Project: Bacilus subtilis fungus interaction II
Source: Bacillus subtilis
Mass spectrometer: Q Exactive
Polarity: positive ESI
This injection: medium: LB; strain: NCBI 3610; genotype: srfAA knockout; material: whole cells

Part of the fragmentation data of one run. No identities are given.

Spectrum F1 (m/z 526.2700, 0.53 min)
110.0715 100
227.1143 48
526.2659 27
86.0966 22
508.2523 21
209.1037 14
342.2223 13
437.2149 8
341.2190 8
391.2101 7
156.0769 7
419.2041 7
187.0714 5
181.1090 5
169.0611 5
244.1660 4
138.0663 4
245.1699 4
409.2204 3
93.0449 3
397.2199 3
129.1022 3

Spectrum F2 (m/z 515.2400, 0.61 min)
302.1344 100
155.0818 35
186.1240 20
127.0868 15
244.1294 10
205.0822 9
129.1025 8
301.1503 8
84.0810 6
169.0974 5
147.0765 5
141.1025 4
284.1242 4
86.0967 4
214.1190 4
173.0926 3
148.0607 3
84.0446 2
130.0500 2

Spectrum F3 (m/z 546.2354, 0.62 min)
203.1028 100
332.1450 30
185.0925 15
245.0769 14
227.0669 9
235.0927 9
215.1396 6
199.0714 6
217.0828 6
157.0977 6
187.1078 4
230.1143 4
129.1022 4
116.0706 4
181.0607 4
314.1336 3
216.1427 3
102.0551 3
298.1396 2

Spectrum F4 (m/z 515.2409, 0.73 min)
302.1344 100
155.0817 40
244.1292 29
127.0866 20
186.1240 18
301.1501 16
205.0823 11
147.0764 10
86.0967 7
129.1022 6
141.1030 6
169.0975 4
130.0500 4
101.0714 4
84.0810 4
283.1410 4
284.1233 4
84.0442 2
402.1994 2

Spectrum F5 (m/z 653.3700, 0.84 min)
129.1023 100
653.3621 48
84.0809 40
169.1336 31
197.1292 22
286.1759 17
240.1349 12
368.1939 5
564.3113 5
536.3199 3
129.0659 3
325.2249 3
84.0445 3
551.9631 3
128.9132 3
572.0369 2
437.9075 2

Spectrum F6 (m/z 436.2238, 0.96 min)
110.0714 100
436.2199 56
266.1250 37
288.1090 29
305.1353 26
323.1463 26
155.0929 25
249.0984 25
408.2361 24
391.1962 13
308.1575 13
248.1143 12
287.1251 11
86.0966 9
186.0876 8
211.1056 7
419.1930 6
221.1040 6
260.1144 6
299.1711 6
373.1987 5
253.1664 5

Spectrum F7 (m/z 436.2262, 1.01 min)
110.0714 100
436.2211 44
266.1250 36
288.1090 27
155.0929 26
323.1463 25
249.0984 24
305.1353 24
408.2361 22
287.1250 11
248.1144 11
391.1965 10
308.1575 9
86.0966 9
186.0875 8
221.1041 6
260.1144 5
299.1711 5
253.1659 5
211.1055 4
373.1985 4
419.1926 4

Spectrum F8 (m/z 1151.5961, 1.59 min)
235.1193 100
110.0714 54
155.0930 29
266.1247 27
314.1707 26
363.1783 22
249.0987 20
1151.5948 15
217.1196 14
166.0613 12
207.1247 8
248.1146 8
276.1092 7
628.2947 6
208.1084 5
221.1039 5
252.1456 5
345.1681 5
322.1769 4
886.4760 4
339.2043 4
209.0925 4

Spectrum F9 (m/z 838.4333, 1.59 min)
235.1193 100
110.0714 58
155.0929 31
838.4332 31
266.1248 29
363.1783 29
249.0984 21
573.3159 17
166.0613 11
248.1147 9
276.1091 8
207.1243 8
628.2964 7
339.2037 6
221.1036 6
391.1729 5
209.0924 5
810.4384 5
208.1084 5
294.1192 5
345.1683 5
252.1458 5

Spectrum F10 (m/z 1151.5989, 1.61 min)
235.1193 100
110.0714 57
266.1249 33
155.0929 28
314.1708 25
363.1781 24
249.0985 23
217.1195 17
1151.6008 15
166.0614 12
248.1147 8
207.1244 8
628.2993 7
276.1088 7
252.1455 5
886.4721 5
339.2032 5
221.1040 4
294.1190 4
328.1412 4
345.1682 4
322.1750 4

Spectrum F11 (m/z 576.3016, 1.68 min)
229.1551 100
120.0479 46
376.1908 40
350.1384 23
332.1275 17
312.1915 17
185.0925 15
268.1294 15
358.1801 13
267.1337 12
181.0973 10
155.0819 9
245.0956 8
514.2884 8
203.1029 8
148.0427 8
110.0714 7
224.1034 7
130.0863 7
288.1016 7
294.1806 6
167.0818 6

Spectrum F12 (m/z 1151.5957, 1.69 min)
235.1194 100
110.0714 48
266.1267 28
314.1708 22
363.1782 22
155.0928 21
249.0982 20
217.1185 19
276.1092 15
1151.5927 8
166.0611 7
248.1151 6
328.1399 6
642.3652 5
207.1247 4
152.8201 4
115.0800 4

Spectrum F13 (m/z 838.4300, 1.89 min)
235.1193 100
110.0715 60
363.1781 30
155.0930 30
838.4351 30
266.1251 28
249.0986 21
573.3174 14
166.0614 12
276.1087 9
207.1240 8
248.1155 8
628.2983 7
209.0921 6
339.2043 5
391.1742 5
86.0966 5
221.1038 5
208.1079 5
810.4368 5
252.1465 4
345.1671 4

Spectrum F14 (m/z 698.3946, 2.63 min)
454.2668 100
183.1496 76
698.4017 76
155.0816 69
337.2238 44
300.1909 37
86.0965 32
211.1442 30
217.1344 28
365.2182 26
127.0868 18
252.1349 18
258.1088 17
240.0982 14
229.1557 14
357.1775 13
268.1657 13
245.1288 11
244.1301 11
240.1711 11
357.2150 10
339.1677 10

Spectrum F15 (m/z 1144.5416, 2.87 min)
1144.5378 100
369.1888 36
523.2601 20
484.2159 9
159.0505 9
865.4538 9
359.2036 8
230.0882 5
347.2070 4
296.1000 4

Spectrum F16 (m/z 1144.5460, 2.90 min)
1144.5414 100
369.1876 27
865.4561 12
159.0505 9
523.2621 7
1029.5242 5
296.0989 5
1007.5358 5
756.1580 4
501.2476 4
359.2044 4
347.2052 4
279.9716 4
106.9686 3
100.1136 3

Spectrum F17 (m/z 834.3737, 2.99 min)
834.3767 100
556.2535 13
273.1190 12
427.1943 9
86.0967 9
226.1190 4
727.8884 4
692.1874 3
516.0125 3
675.6472 3
368.6763 3

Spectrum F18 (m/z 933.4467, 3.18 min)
933.4481 100
427.1939 14
273.1190 10
655.3226 4
229.1552 3
501.2485 3
381.1920 3
215.1397 3
638.8343 2
296.0972 2
110.0713 2
686.8647 2
419.8520 2
158.8508 2
409.2056 2
84.8889 2
84.8941 2
151.8369 2

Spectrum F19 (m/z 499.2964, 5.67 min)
499.2971 100
335.2196 38
387.2260 4

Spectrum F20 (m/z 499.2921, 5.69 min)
335.2200 100
387.2256 53
107.9600 8
446.3201 8
375.7788 7

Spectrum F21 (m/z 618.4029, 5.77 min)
618.3983 100
294.1341 22
237.1103 15
250.1444 14
421.2544 11
208.1339 11
335.2194 10
293.1729 9
365.1940 5
312.1448 5
306.2056 5
558.3987 3
230.1174 2
350.1964 2

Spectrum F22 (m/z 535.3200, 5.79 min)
535.3246 100
475.3053 27
211.0601 17
363.1784 5
431.1321 4
246.3103 4
316.7649 4
130.0083 4
305.0150 3

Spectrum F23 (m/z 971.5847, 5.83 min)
971.5751 100
897.5162 80
938.5918 56
858.4520 9
857.4436 9
219.1742 8
898.5018 8
301.1776 7
915.5225 7
545.7570 7
375.4235 6
369.2052 6
447.3511 6
159.9546 6
173.8508 6
263.1233 6
143.9927 5
307.3726 5
96.9849 5
78.8715 5
108.9832 5

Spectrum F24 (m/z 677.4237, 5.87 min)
677.4251 100
617.4042 38
505.2758 19
393.1538 9
565.2964 4
279.0860 3
297.0957 3
657.7446 3
515.4958 3
162.0253 2
89.9848 2
83.1103 2

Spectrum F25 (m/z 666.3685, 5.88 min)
621.3127 100
223.0524 14
509.1826 13
565.2445 10
315.1713 7
271.0940 7
118.9232 7

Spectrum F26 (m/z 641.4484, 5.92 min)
477.3195 100
641.4525 47
335.1977 21
317.1863 13
171.0655 11
205.1706 9
365.1934 5
289.1896 3
153.0549 3
477.2081 3
417.2965 3
271.1805 3
502.5353 3

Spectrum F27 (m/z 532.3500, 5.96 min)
375.1723 100
431.2361 50
319.1100 30
532.3566 26
487.2973 24
263.0475 16
521.2328 5
382.8716 4
450.8285 4
395.2976 4
204.0818 4
78.1082 3
75.0226 3

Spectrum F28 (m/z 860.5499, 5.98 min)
860.5504 100
314.1758 23
800.5302 22
360.1810 11
332.1849 11
740.5009 7
688.3932 7
342.1679 7
390.7411 6
367.0441 6
93.9955 5
81.9484 5

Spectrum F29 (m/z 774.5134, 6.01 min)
774.5140 100
714.4926 12
288.1603 12
334.1641 9
270.1483 9
242.1547 7
260.1649 6
306.1699 6
542.3460 5
352.1769 5
316.1548 4
654.4737 4
602.3673 3
430.2218 3
662.3896 1
519.2949 1
216.1004 1
131.0494 1
695.9702 1
459.2717 1
226.1234 1
374.1576 1

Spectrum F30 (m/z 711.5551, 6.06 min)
308.1490 100
244.1335 11
290.1387 10
364.2122 9
262.1454 7
442.1169 7
326.1605 7
89.9120 6
91.9319 5
